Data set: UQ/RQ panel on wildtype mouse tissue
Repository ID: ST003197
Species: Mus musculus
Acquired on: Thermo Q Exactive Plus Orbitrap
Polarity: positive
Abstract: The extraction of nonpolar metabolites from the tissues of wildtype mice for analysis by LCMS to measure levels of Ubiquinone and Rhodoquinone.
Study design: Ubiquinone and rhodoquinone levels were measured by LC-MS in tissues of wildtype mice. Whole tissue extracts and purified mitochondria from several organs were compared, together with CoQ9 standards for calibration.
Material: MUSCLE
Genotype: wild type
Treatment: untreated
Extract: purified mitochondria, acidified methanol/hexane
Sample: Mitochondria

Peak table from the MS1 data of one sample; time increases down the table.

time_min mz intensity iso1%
2.97 840.572 1.7e4 -
2.97 814.694 1.4e4 -
2.97 795.573 1.5e4 -
2.98 752.541 1.4e4 -
3.04 904.581 1.3e4 -
3.08 795.577 1.3e4 -
3.13 718.560 1.5e4 -
3.16 746.579 1.6e4 -
3.20 745.566 1.3e4 -
3.23 838.544 1.8e4 -
3.25 767.563 1.3e4 -
3.42 752.540 1.5e4 -
3.43 746.585 1.5e4 -
3.47 816.711 1.7e4 -
3.48 746.595 1.4e4 -
3.52 628.532 1.3e4 -
3.59 752.550 1.5e4 -
3.61 628.518 1.3e4 -
3.66 718.568 1.3e4 -
3.86 745.566 1.4e4 -
3.87 846.616 2.4e4 -
3.88 709.509 2.0e4 -
3.90 819.595 1.6e4 -
3.91 830.567 4.1e4 47
3.91 952.774 3.3e4 50
3.91 769.586 2.5e4 -
3.91 856.576 1.7e4 -
3.91 875.720 1.6e4 -
3.92 780.558 5.4e4 44
3.92 886.765 5.4e4 54
3.92 720.581 4.9e4 -
3.92 832.585 4.7e4 38
3.92 858.707 4.6e4 53
3.92 718.571 4.6e4 44
3.92 746.606 4.5e4 29
3.92 950.758 4.1e4 65
3.92 816.714 3.8e4 -
3.92 870.703 3.7e4 -
3.92 922.727 3.7e4 65
3.92 894.702 3.4e4 45
